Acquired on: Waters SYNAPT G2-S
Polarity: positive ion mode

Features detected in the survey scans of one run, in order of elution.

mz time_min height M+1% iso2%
317.136 10.04 7.3e2 - -
293.173 10.04 6.9e2 - -
385.235 10.04 6.3e2 - -
305.157 10.04 5.4e2 - -
447.100 10.04 4.5e2 - -
227.126 10.04 4.3e2 - -
262.136 10.04 3.1e2 - -
351.154 10.04 2.6e2 - -
190.096 10.04 1.9e2 - -
243.120 10.12 1.1e3 - -
465.317 10.12 6.9e2 - -
290.074 10.12 3.9e2 - -
151.123 10.12 3.8e2 - -
456.838 10.12 3.7e2 - -
139.123 10.12 2.9e2 - -
272.190 10.12 2.7e2 - -
120.082 10.12 2.4e2 - -
307.152 10.12 2.1e2 - -
394.301 10.12 1.8e2 - -
708.801 10.12 1.6e2 - -
363.250 10.17 1.3e3 - -
315.178 10.17 9.1e2 - -
770.852 10.17 5.0e2 - -
691.495 10.17 4.6e2 - -
429.242 10.17 4.1e2 - -
302.144 10.17 3.4e2 - -
226.161 10.17 3.2e2 - -
158.191 10.17 2.9e2 - -
257.100 10.17 2.8e2 - -
299.110 10.17 2.7e2 - -
204.123 10.17 2.6e2 - -
237.109 10.17 2.4e2 - -
235.168 10.17 2.3e2 - -
345.189 10.17 2.1e2 - -
495.338 10.25 1.6e3 - -
339.287 10.25 1.4e3 - -
284.293 10.25 5.9e2 - -
343.171 10.25 3.2e2 - -
136.076 10.25 2.9e2 - -
524.823 10.25 2.7e2 - -
182.191 10.25 2.1e2 - -
319.224 10.25 2.0e2 - -
186.887 10.25 1.7e2 - -
446.886 10.31 7.9e2 - -
285.131 10.31 6.0e2 - -
702.864 10.31 5.2e2 - -
313.233 10.31 4.2e2 - -
361.146 10.31 3.7e2 - -
130.159 10.31 3.4e2 - -
266.175 10.31 3.2e2 - -
191.105 10.31 2.9e2 - -
165.049 10.31 2.4e2 - -
232.169 10.31 1.6e2 - -
261.110 10.39 1.8e3 - -
259.115 10.39 5.2e2 - -
287.147 10.39 3.9e2 - -
220.107 10.39 3.5e2 - -
375.250 10.39 2.6e2 - -
161.107 10.39 2.5e2 - -
259.167 10.39 1.8e2 - -
171.120 10.39 1.7e2 - -
138.103 10.44 9.7e2 - -
218.108 10.44 8.4e2 - -
566.886 10.44 7.6e2 - -
137.108 10.44 7.4e2 - -
377.301 10.44 5.1e2 - -
373.220 10.44 3.9e2 - -
199.095 10.44 3.8e2 - -
592.808 10.44 3.1e2 - -
161.019 10.44 3.1e2 - -
514.875 10.44 2.8e2 - -
118.065 10.44 2.6e2 - -
231.142 10.44 2.5e2 - -
430.913 10.50 1.9e3 - -
201.074 10.50 1.4e3 - -
270.977 10.50 5.7e2 - -
279.157 10.50 4.2e2 - -
241.106 10.50 2.7e2 - -
309.168 10.50 2.5e2 - -
352.101 10.50 2.3e2 - -
208.132 10.50 2.3e2 - -
167.093 10.50 2.2e2 - -
378.900 10.58 9.4e2 - -
289.125 10.58 4.2e2 - -
650.851 10.58 3.2e2 - -
133.077 10.58 3.1e2 - -
331.224 10.58 2.8e2 - -
123.101 10.58 2.6e2 - -
189.051 10.58 2.6e2 - -
263.198 10.58 2.4e2 - -
156.042 10.58 2.2e2 - -
207.124 10.58 2.0e2 - -
244.924 10.58 1.9e2 - -
271.166 10.58 1.5e2 - -
208.114 10.58 1.4e2 - -
106.951 10.64 7.3e2 - -
498.900 10.64 6.7e2 - -
436.858 10.64 3.8e2 - -
310.912 10.64 3.8e2 - -
207.097 10.64 3.1e2 - -
